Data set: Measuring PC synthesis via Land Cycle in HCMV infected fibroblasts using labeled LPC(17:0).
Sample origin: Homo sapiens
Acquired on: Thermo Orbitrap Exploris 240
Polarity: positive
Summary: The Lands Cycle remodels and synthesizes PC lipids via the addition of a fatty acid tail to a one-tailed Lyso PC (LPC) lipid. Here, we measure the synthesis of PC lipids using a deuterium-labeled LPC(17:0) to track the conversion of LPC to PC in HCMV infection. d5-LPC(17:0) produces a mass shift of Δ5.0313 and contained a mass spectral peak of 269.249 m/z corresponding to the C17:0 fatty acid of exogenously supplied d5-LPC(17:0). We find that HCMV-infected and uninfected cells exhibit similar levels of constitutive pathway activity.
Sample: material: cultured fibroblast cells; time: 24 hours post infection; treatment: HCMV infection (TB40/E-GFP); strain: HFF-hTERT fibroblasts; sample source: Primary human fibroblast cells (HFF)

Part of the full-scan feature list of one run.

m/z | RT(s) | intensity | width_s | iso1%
299.258 | 494 | 1.5e5 | 4 | -
251.164 | 494 | 9.7e4 | 6 | -
745.559 | 494 | 8.4e4 | 5 | -
666.687 | 494 | 7.1e5 | 5 | 47
766.656 | 494 | 5.0e5 | 4 | 62
803.576 | 494 | 2.0e5 | 7 | -
604.603 | 494 | 1.8e5 | 4 | 59
847.667 | 494 | 1.1e5 | 7 | -
624.641 | 494 | 9.8e4 | 3 | -
763.532 | 494 | 9.1e4 | 6 | -
775.668 | 495 | 6.7e5 | 7 | 41
634.540 | 495 | 1.8e5 | 4 | 50
771.637 | 495 | 1.4e5 | 4 | -
874.634 | 495 | 1.3e5 | 6 | -
612.547 | 495 | 1.0e5 | 5 | -
615.496 | 496 | 6.2e5 | 8 | 49
825.685 | 496 | 5.9e5 | 9 | 63
864.647 | 496 | 5.8e5 | 15 | 61
575.503 | 496 | 4.3e5 | 8 | 38
639.496 | 496 | 9.9e4 | 5 | -
694.634 | 496 | 8.9e5 | 9 | 51
820.583 | 496 | 7.3e5 | 6 | 61
825.618 | 496 | 4.8e5 | 13 | -
842.562 | 496 | 1.7e5 | 5 | -
857.679 | 496 | 1.7e5 | 15 | -
680.522 | 496 | 1.6e5 | 43 | -
718.634 | 496 | 1.4e5 | 4 | -
863.634 | 496 | 9.7e4 | 13 | -
652.589 | 496 | 9.3e4 | 8 | -
792.672 | 497 | 7.6e5 | 4 | 46
624.236 | 497 | 4.1e5 | 8 | 47
897.786 | 497 | 2.1e5 | 4 | 54
858.660 | 497 | 1.7e5 | 2 | -
876.672 | 497 | 3.1e5 | 4 | 44
630.619 | 497 | 2.3e5 | 5 | 52
1138.819 | 497 | 2.0e5 | 4 | 79
296.331 | 497 | 1.7e5 | 3 | -
848.641 | 497 | 1.7e5 | 5 | -
900.649 | 497 | 1.3e5 | 8 | -
824.615 | 498 | 8.3e5 | 11 | -
850.629 | 498 | 1.6e5 | 17 | -
854.690 | 498 | 1.2e5 | 3 | -
962.752 | 498 | 1.2e5 | 4 | -
869.755 | 498 | 1.1e5 | 2 | -
1161.804 | 498 | 1.0e5 | 4 | -
892.602 | 498 | 1.0e5 | 12 | -
613.182 | 498 | 9.0e4 | 51 | -
751.629 | 498 | 6.6e4 | 8 | -
809.650 | 499 | 9.9e5 | 7 | 52
668.619 | 499 | 3.8e5 | 8 | 51
778.574 | 499 | 3.2e5 | 9 | -
839.679 | 499 | 3.0e5 | 5 | -
823.667 | 499 | 2.8e5 | 7 | -
786.635 | 499 | 2.7e5 | 17 | -
744.650 | 499 | 2.0e5 | 5 | 50
564.571 | 499 | 1.9e5 | 4 | -
877.639 | 499 | 1.5e5 | 7 | -
460.306 | 499 | 1.2e5 | 29 | -
921.648 | 499 | 1.2e5 | 7 | -
414.270 | 499 | 1.1e5 | 36 | -
542.426 | 499 | 8.7e4 | 5 | -
756.590 | 500 | 7.6e5 | 10 | 61
603.572 | 500 | 4.8e5 | 7 | -
687.666 | 500 | 4.3e5 | 5 | 51
726.639 | 500 | 2.8e5 | 5 | -
971.641 | 500 | 2.4e5 | 9 | 41
568.534 | 500 | 2.3e5 | 6 | 41
604.563 | 500 | 1.7e5 | 3 | -
804.590 | 500 | 1.6e5 | 19 | -
626.587 | 500 | 1.5e5 | 10 | -
740.657 | 500 | 1.4e5 | 4 | -
965.624 | 500 | 1.3e5 | 12 | -
871.620 | 500 | 1.1e5 | 8 | -
537.166 | 500 | 9.7e4 | 23 | -
572.489 | 500 | 9.2e4 | 7 | -
647.503 | 500 | 8.5e4 | 8 | -
643.550 | 500 | 8.0e4 | 6 | -
725.647 | 500 | 7.5e4 | 4 | -
903.654 | 501 | 7.9e5 | 10 | 48
897.635 | 501 | 4.0e5 | 8 | 44
608.527 | 501 | 3.3e5 | 7 | 37
640.587 | 501 | 3.0e5 | 6 | 51
851.639 | 501 | 2.5e5 | 7 | -
660.556 | 501 | 2.5e5 | 6 | 50
893.625 | 501 | 2.3e5 | 7 | 71
325.274 | 501 | 2.3e5 | 8 | -
890.663 | 501 | 2.1e5 | 16 | -
683.702 | 501 | 2.1e5 | 4 | 51
581.513 | 501 | 2.0e5 | 6 | -
619.470 | 501 | 1.6e5 | 4 | -
823.161 | 501 | 1.1e5 | 6 | -
469.219 | 501 | 1.0e5 | 5 | -
785.653 | 501 | 8.2e4 | 6 | -
203.081 | 501 | 2.4e5 | 6 | -
311.258 | 501 | 1.7e5 | 6 | -
779.576 | 501 | 1.4e5 | 9 | -
203.085 | 501 | 1.0e5 | 4 | -
429.089 | 501 | 8.9e4 | 24 | -
1039.630 | 501 | 6.6e4 | 4 | -
836.169 | 502 | 2.6e5 | 9 | -
632.598 | 502 | 2.4e5 | 4 | 45
614.585 | 502 | 2.1e5 | 3 | -
644.597 | 502 | 2.0e5 | 7 | -
1150.818 | 502 | 1.9e5 | 6 | -
1075.870 | 502 | 1.6e5 | 3 | 56
665.512 | 502 | 1.5e5 | 4 | -
1173.802 | 502 | 1.4e5 | 4 | -
719.578 | 502 | 1.4e5 | 13 | -
426.319 | 502 | 1.3e5 | 9 | -
1033.612 | 502 | 8.8e4 | 5 | -
887.802 | 502 | 1.4e5 | 4 | -
762.218 | 502 | 1.1e5 | 10 | -
956.739 | 502 | 9.5e4 | 4 | -
332.321 | 502 | 8.5e4 | 4 | -
786.682 | 503 | 9.2e5 | 4 | -
809.672 | 503 | 6.6e5 | 15 | -
770.605 | 503 | 5.4e5 | 8 | -
641.512 | 503 | 2.4e5 | 6 | 49
858.681 | 503 | 1.2e5 | 7 | -
846.624 | 503 | 1.1e5 | 14 | -
793.594 | 503 | 8.1e4 | 5 | -
720.650 | 504 | 2.6e5 | 6 | 44
601.521 | 504 | 2.2e5 | 9 | -
920.644 | 504 | 2.2e5 | 11 | -
845.679 | 504 | 1.9e5 | 16 | -
816.577 | 504 | 9.6e4 | 11 | -
833.680 | 504 | 7.5e5 | 7 | -
636.557 | 504 | 3.9e5 | 7 | 42
635.465 | 504 | 3.7e5 | 5 | 48
1215.993 | 504 | 2.3e5 | 3 | 70
694.538 | 504 | 2.1e5 | 77 | -
597.509 | 504 | 2.0e5 | 6 | -
1022.747 | 504 | 1.9e5 | 6 | -
471.214 | 504 | 1.2e5 | 6 | -
878.664 | 504 | 8.3e4 | 11 | -
594.582 | 505 | 7.4e5 | 4 | 39
641.546 | 505 | 5.1e5 | 5 | -
636.592 | 505 | 3.9e5 | 4 | 41
1000.766 | 505 | 3.3e5 | 4 | 61
616.564 | 505 | 3.1e5 | 4 | 44
695.703 | 505 | 2.8e5 | 4 | 56
696.615 | 505 | 1.7e5 | 5 | 62
807.610 | 505 | 1.7e5 | 5 | -
687.478 | 505 | 1.2e5 | 4 | -
494.411 | 505 | 9.5e4 | 29 | -
1211.037 | 505 | 9.0e4 | 4 | -
830.707 | 506 | 1.5e5 | 4 | -
560.479 | 506 | 1.0e5 | 16 | -
637.625 | 506 | 1.0e5 | 3 | -
913.818 | 506 | 1.6e5 | 4 | -
672.557 | 506 | 1.3e5 | 3 | -
891.663 | 506 | 1.2e5 | 24 | -
828.588 | 506 | 9.1e4 | 6 | -
634.543 | 506 | 8.9e4 | 9 | -
647.522 | 507 | 9.8e5 | 6 | 47
834.681 | 507 | 9.5e5 | 6 | -
795.663 | 507 | 8.1e5 | 11 | 62
744.590 | 507 | 8.0e5 | 7 | 46
708.650 | 507 | 7.6e5 | 7 | 49
675.666 | 507 | 5.0e5 | 4 | 59
824.652 | 507 | 5.0e5 | 25 | 55
780.671 | 507 | 4.9e5 | 4 | 44
629.512 | 507 | 4.7e5 | 8 | 41
556.535 | 507 | 4.1e5 | 4 | 33
899.802 | 507 | 3.7e5 | 5 | 71
596.527 | 507 | 3.5e5 | 4 | 44
589.519 | 507 | 3.4e5 | 7 | 30
806.606 | 507 | 2.7e5 | 6 | -
669.578 | 507 | 2.6e5 | 2 | -
1187.997 | 507 | 2.6e5 | 3 | 82
766.574 | 507 | 2.5e5 | 7 | 47
663.496 | 507 | 1.5e5 | 5 | -
572.488 | 507 | 1.4e5 | 4 | -
318.305 | 507 | 1.3e5 | 4 | -
713.681 | 507 | 1.2e5 | 6 | -
695.542 | 507 | 1.1e5 | 15 | -
889.651 | 507 | 1.1e5 | 7 | -
509.492 | 507 | 9.0e4 | 2 | -
681.527 | 507 | 7.3e4 | 16 | -
440.358 | 507 | 6.9e4 | 9 | -
656.619 | 507 | 8.8e5 | 4 | 46
790.687 | 507 | 6.2e5 | 9 | 35
840.702 | 507 | 5.5e5 | 9 | -
628.587 | 507 | 5.2e5 | 4 | -
327.289 | 507 | 4.9e5 | 8 | 17
1160.004 | 507 | 4.3e5 | 3 | 78
629.588 | 507 | 3.6e5 | 6 | -
569.514 | 507 | 3.6e5 | 4 | 44
822.600 | 507 | 3.1e5 | 7 | -
299.258 | 507 | 2.6e5 | 4 | -
630.547 | 507 | 2.3e5 | 4 | 40
659.484 | 507 | 1.6e5 | 4 | -
1217.033 | 507 | 1.2e5 | 2 | -
618.618 | 507 | 1.2e5 | 3 | -
872.637 | 507 | 1.2e5 | 14 | -
588.511 | 507 | 1.1e5 | 51 | -
758.649 | 507 | 8.1e4 | 3 | -
603.591 | 508 | 6.2e5 | 7 | 23
481.425 | 508 | 4.8e5 | 6 | 45
607.470 | 508 | 3.0e5 | 5 | 38
